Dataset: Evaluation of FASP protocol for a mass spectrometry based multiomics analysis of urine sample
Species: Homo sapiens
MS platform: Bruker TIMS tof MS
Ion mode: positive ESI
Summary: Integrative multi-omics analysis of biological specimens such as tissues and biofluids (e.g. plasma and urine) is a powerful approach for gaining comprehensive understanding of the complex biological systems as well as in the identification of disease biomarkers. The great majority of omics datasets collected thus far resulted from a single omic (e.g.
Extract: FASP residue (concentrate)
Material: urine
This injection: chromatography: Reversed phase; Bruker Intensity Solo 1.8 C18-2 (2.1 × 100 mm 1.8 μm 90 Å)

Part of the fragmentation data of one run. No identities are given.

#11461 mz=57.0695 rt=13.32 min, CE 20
55.2678 100

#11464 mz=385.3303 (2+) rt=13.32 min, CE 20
264.2675 100
184.0717 99
44.0486 44
163.0228 43
250.2485 35
354.7804 34
162.0210 30
43.0529 29
341.3572 26
366.3232 26
225.1662 25
45.0344 22
447.2188 22
236.8177 21
341.9779 19
124.9970 13
185.0723 8
64.2299 7
239.2236 7
583.9062 7
763.1063 7

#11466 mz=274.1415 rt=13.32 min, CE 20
147.0419 100
115.0539 86
69.0681 69
193.1450 67
68.0488 51
159.0794 51
251.9567 48
123.0458 41
184.8867 31
187.9158 31
274.1422 14
153.1123 11
186.3037 11

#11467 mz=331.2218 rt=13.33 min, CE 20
331.2242 100
57.0701 35
213.0211 30
302.2655 29
299.1254 6

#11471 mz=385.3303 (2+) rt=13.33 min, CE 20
184.0708 100
387.2336 46
236.2369 43
58.0657 42
57.0690 37
124.9987 33
306.1034 30
171.6864 30
264.2672 30
259.0265 22
326.1343 22
212.0709 21
368.1394 16
204.1857 13
387.2075 13
265.8458 9
290.1445 7
71.8581 6
106.4877 5
138.3036 5
169.7045 5
588.0609 5

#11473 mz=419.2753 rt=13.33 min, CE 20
419.2737 100
223.0464 18
195.9812 17
362.7554 16
372.2765 16
233.8375 13
291.1570 13
70.0720 13
108.9575 13
80.9471 11
171.0610 11
155.0086 10
184.0727 9
308.0002 9
81.0758 7
247.2396 7
371.7499 6
262.2473 5
360.2454 3

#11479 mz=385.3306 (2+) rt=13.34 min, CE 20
184.0741 100
264.2703 100
71.0850 55
55.0551 53
387.2298 53
43.0549 51
138.0209 46
41.0382 44
67.0527 40
123.1138 36
430.3074 35
289.2347 32
70.0290 31
149.9162 27
98.9835 26
185.0741 22
387.1450 18
266.2039 13
57.8749 10
82.0627 10
43.5574 8
354.2328 8
355.5592 8
408.9464 8

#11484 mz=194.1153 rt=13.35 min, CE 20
151.0617 100
53.0389 86
194.1154 84
95.0503 66
152.0635 65
106.0644 58
145.1022 48
134.0602 43
166.0837 40
167.0963 38
179.0940 38

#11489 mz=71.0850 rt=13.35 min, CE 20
53.7293 100

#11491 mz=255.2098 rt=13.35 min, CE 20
85.0628 100
59.0507 93
162.1357 64
199.1466 60
43.0535 53
175.9924 52

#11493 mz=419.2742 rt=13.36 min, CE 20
419.2757 100
281.0402 39
332.1562 36
334.2303 31
171.1363 29
149.1303 25
163.0114 25
55.0533 23
207.0427 23
252.1919 22
330.2376 19
375.1967 17
165.0198 17
274.1650 14
149.1580 8
46.9530 6

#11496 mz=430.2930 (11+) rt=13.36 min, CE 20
309.2528 100
55.0529 99
311.2906 86
200.5199 83
69.0690 79
133.1018 74
311.2521 71
349.0638 70
296.3315 68
371.2641 63
135.1167 55
333.2435 54
243.1734 53
81.0688 47
130.1221 47
136.9872 46
341.2310 46
433.2284 24
184.1359 16
184.3630 13
244.5254 12
387.1733 12
700.5791 12
1082.1597 12
1225.4691 12

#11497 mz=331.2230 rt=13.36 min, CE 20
331.2216 100
129.0658 89
174.0913 73
135.0478 57
213.1253 51
291.1058 51
240.2653 48
268.1953 44
205.1582 41
299.1230 41
261.2214 33
203.0453 30
283.0589 11

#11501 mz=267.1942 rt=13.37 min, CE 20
45.0338 100
193.1204 85
98.9734 83
69.0691 78
131.0884 78
239.1794 69
245.2121 59

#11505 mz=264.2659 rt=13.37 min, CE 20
58.0646 100
41.0370 89
264.2686 86
131.0534 68
73.0274 48
121.0834 46

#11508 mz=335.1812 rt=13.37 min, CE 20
317.1736 100
335.1846 65
239.8583 53
331.0657 53
42.0420 49
150.0605 44
220.1080 44
147.0489 35
318.8984 15
58.2228 11
63.4576 11
203.9871 11

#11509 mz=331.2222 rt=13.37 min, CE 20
331.2209 100
131.0533 68
259.8848 53
295.1881 51
159.0793 47
55.0486 19
55.0163 12

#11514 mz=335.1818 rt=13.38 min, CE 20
73.0297 100
335.1792 100
247.2042 90
55.0168 89
250.2507 75
72.0806 67
275.1425 66
317.1736 59
205.0575 41
273.1824 41
164.9957 33
304.0524 25
132.1049 15
163.7985 15
322.3980 15

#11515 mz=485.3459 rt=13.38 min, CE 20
45.0343 100
46.0654 73
247.2015 70
166.0615 55
177.1117 55
379.2328 55
387.2729 48
103.0531 45
165.0921 44
87.0423 43
268.0398 41
426.3192 34
292.2333 28
85.0971 26
198.9507 15
171.9395 11
348.7461 11
365.0642 11
421.3264 11
471.2039 11

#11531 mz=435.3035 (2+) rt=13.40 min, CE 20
437.1950 100
264.2430 45
58.0730 43
259.1118 42
506.3395 39
424.7977 37
283.9987 35
57.0703 34
397.7978 32
239.9904 30
437.1113 29
361.1376 28
123.1154 27
184.0749 26
357.2021 26
263.2371 25
336.2070 22
376.0795 22
506.3632 22
277.2182 20
478.3240 16
426.4765 15
63.7308 8
40.8097 7
205.7914 7
273.7702 7
319.2029 7
444.1525 7

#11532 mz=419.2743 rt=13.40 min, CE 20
419.2734 100
184.0695 48
274.1858 31
45.0428 31
42.0337 24
312.2939 22
186.9763 20
307.2265 18
361.1848 18
186.9010 15
242.8479 15
279.2108 12
360.1813 8
409.1547 8
343.3663 5

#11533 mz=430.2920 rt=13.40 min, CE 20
398.8166 100
71.0874 71
83.0852 71
371.2642 67
57.0687 53
356.2656 49
142.9386 48
211.1349 44
216.0412 44
180.0378 34
217.0786 34
309.2541 33
414.2940 27
299.0318 23
315.3451 12

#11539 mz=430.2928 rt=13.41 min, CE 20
57.0690 100
371.2590 95
319.2418 88
110.9731 86
193.1233 76
337.2570 76
201.1613 72
350.2206 69
135.1155 62
311.2971 62
124.9548 60
156.9778 55
313.2718 55
173.0971 53
243.2142 50
240.0997 47
122.0657 43
182.9088 43
249.1808 40
430.2970 31
326.0587 22
321.0420 17
46.0761 16

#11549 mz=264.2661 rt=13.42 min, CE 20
264.2632 100
135.1190 93
45.0326 91
108.9394 21
137.1084 21
190.0119 21
236.0641 21

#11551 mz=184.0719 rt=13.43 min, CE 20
41.0380 100
45.0325 90
57.0689 77
72.0832 62

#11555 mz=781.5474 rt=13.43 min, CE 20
184.0720 100
781.5518 32
779.7856 12
100.1353 9
124.9991 8
127.1481 8
543.4858 8
215.0545 8
571.0566 8
239.2357 7
183.9218 7
146.9843 6
723.5499 6
598.4895 6
263.2371 6
603.3090 5
779.5720 5
264.2679 5
596.5344 5
185.0698 5
534.6741 5
750.5748 5
509.7121 4
575.5052 4
697.4666 4
726.5460 4
533.0081 4
599.4079 4
622.7474 4
652.6103 4
522.3459 3
725.3090 3
733.4669 3
289.0117 2
780.0342 2
599.9491 2

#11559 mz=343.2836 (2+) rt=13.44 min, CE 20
184.0718 100
264.2660 64
43.0539 21
265.2727 20
124.9980 18
166.0656 16
57.0702 13
45.0334 12
52.5880 11
41.0381 11
345.2382 10
69.0703 10
284.2974 10
345.1502 9
119.0832 7
256.2592 7
296.3322 6
253.7993 5
109.1190 4
185.1224 4
47.2442 2
56.1017 2
89.7986 2
270.2965 2
515.7223 2

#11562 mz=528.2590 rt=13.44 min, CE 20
430.2934 100
315.1762 49
355.2620 33
158.0877 28
187.1072 26
199.1430 26
145.0983 25
55.0530 22
41.0502 22
173.1302 22
333.7139 21
319.2388 19
428.3332 19
217.1191 19
490.2939 19
118.9688 18
170.0810 18
356.2682 17
430.3192 17
254.2027 16
481.1849 16
223.1454 15
382.0265 15
275.0098 14
148.9247 14
195.1149 14
385.2711 14
215.1769 13
229.1552 13
277.0823 13
310.2631 13
201.1620 12
431.3273 12
251.2017 11
309.1678 11
57.0880 11

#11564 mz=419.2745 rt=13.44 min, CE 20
419.2732 100
359.2198 25
293.1269 22
265.2552 21
177.9243 20
57.0688 18
373.2574 18
139.0065 16
359.1697 16
147.9709 15
334.1669 14
333.1646 13
69.0716 11
390.2342 10
163.0230 3
286.1904 3

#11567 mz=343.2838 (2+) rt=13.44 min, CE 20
184.0725 100
264.2661 49
265.2680 23
114.0555 15
263.2542 13
43.0546 13
128.1037 13
170.8916 12
208.9940 12
285.2764 12
74.9364 11
236.2360 11
45.0323 11
83.0169 10
125.0026 10
263.1432 9
82.0657 9
377.2585 9
41.0400 8
57.0712 8
253.9959 7
345.2390 6
265.2841 6
184.6637 5
209.7047 3
323.7343 2
353.3813 2
438.2365 2
591.6644 2

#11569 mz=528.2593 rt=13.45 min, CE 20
430.2919 100
431.3011 47
355.2599 36
309.2560 33
199.1487 20
81.0663 18
133.0846 18
161.1299 17
187.9037 17
279.2111 17
227.1808 16
295.2263 16
165.0923 16
361.1324 15
239.1771 14
173.1280 14
209.9199 14
228.1793 13
352.1508 13
187.0680 13
147.1142 12
177.1635 12
432.3019 12
528.2614 11
431.1716 9
412.2868 8
415.3025 7
352.0458 7
363.1209 4
471.3267 4

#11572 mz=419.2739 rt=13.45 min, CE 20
419.2758 100
155.0070 32
116.0686 32
108.0427 29
156.9793 26
264.2612 25
359.1693 21
124.9992 18
210.1094 18
305.2093 17
245.2258 12
270.2477 12

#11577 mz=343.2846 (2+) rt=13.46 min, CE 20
184.0722 100
264.2667 79
41.0381 70
61.0374 70
42.0338 69
265.2683 67
124.9974 66
144.1044 64
71.0851 54
95.0829 51
60.0821 45
262.1436 43
88.0778 42
388.2663 42
98.9808 40
43.0528 39
101.7237 38
325.2880 34
166.0618 22
186.3660 15
344.7961 13
85.5140 11
85.6332 9
108.6657 9
115.1022 9
139.0143 9
142.4262 9
655.1226 9

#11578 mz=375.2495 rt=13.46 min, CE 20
296.1240 100
375.2480 69
232.2159 10
279.2372 9
249.1082 6
313.2149 6

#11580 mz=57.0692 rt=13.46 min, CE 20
41.6555 100

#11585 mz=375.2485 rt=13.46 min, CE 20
296.1237 100
375.2489 97
211.0347 31
297.2340 22
193.1183 14
266.8146 13
315.1558 12
262.2491 11
297.1224 9
312.2097 7
143.9232 3
252.7907 3
284.8387 3
361.6787 3

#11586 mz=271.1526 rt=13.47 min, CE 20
45.0368 100
225.1855 57
55.9349 46
255.2131 21
110.9368 15
209.2373 15

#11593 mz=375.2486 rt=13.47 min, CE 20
375.2468 100
296.1242 65
297.1263 19
250.1115 18
338.9705 13
211.0348 9
77.9704 3
147.8681 3
229.2224 3

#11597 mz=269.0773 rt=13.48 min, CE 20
155.9098 100
242.9352 53
222.9880 20

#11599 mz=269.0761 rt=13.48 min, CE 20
45.0331 100
135.0513 33
172.9467 21
